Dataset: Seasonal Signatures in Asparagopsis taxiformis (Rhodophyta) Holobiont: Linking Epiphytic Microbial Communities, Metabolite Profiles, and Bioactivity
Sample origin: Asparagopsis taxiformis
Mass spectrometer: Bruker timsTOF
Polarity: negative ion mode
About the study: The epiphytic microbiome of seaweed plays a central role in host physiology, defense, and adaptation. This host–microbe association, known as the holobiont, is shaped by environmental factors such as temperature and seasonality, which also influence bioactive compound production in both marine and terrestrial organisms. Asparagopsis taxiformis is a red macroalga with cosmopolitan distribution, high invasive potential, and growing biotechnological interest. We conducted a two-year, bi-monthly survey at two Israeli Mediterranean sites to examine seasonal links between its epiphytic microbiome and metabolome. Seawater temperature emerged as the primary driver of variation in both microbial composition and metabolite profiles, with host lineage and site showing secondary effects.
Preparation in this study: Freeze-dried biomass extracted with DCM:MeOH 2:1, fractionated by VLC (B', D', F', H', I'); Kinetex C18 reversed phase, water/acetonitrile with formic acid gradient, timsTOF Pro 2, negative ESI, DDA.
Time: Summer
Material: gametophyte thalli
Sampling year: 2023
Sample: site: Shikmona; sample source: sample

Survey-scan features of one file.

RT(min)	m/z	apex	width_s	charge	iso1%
6.42	162.9601	2.2e3	195	-	-
6.42	184.8230	1.5e3	6	-	-
6.44	396.9749	1.8e3	4	-	-
6.46	391.2965	3.7e3	7	-	-
6.46	276.7995	3.0e3	37	-	-
6.46	589.0317	1.9e3	14	-	-
6.48	295.1588	3.3e3	6	-	-
6.48	652.5279	3.2e3	5	-	-
6.48	660.5198	3.1e3	4	-	-
6.48	293.2122	1.7e3	13	-	-
6.48	655.2997	1.7e3	4	-	-
6.49	228.8134	1.8e3	117	-	-
6.51	401.2477	2.3e3	6	-	-
6.53	377.3173	3.3e3	6	-	-
6.55	271.2280	4.2e3	19	-	-
6.56	660.6177	3.5e3	7	-	-
6.56	666.6115	2.8e3	4	-	-
6.56	403.1758	2.3e3	7	-	-
6.62	355.0994	3.7e3	6	-	-
6.62	527.2529	2.5e3	6	-	-
6.62	337.2382	2.0e3	20	-	-
6.64	315.1967	4.3e3	8	-	-
6.64	371.0730	3.3e3	6	-	-
6.64	115.0399	3.1e3	8	-	-
6.64	385.1654	2.7e3	7	-	-
6.64	513.0779	2.6e3	7	-	-
6.64	369.0943	2.5e3	5	-	-
6.64	350.2338	2.0e3	9	-	-
6.64	337.1456	2.0e3	6	-	-
6.64	465.0922	1.8e3	8	-	-
6.66	431.1710	4.0e3	6	-	-
6.66	467.0898	2.1e3	8	-	-
6.66	313.2386	2.0e3	8	-	-
6.68	629.4704	2.8e3	6	-	-
6.68	367.2158	2.3e3	7	-	-
6.68	627.4716	2.1e3	5	-	-
6.70	716.4637	2.5e3	4	-	-
6.70	714.4657	2.0e3	4	-	-
6.70	144.9648	1.5e3	75	-	-
6.75	295.2279	3.6e3	12	-	-
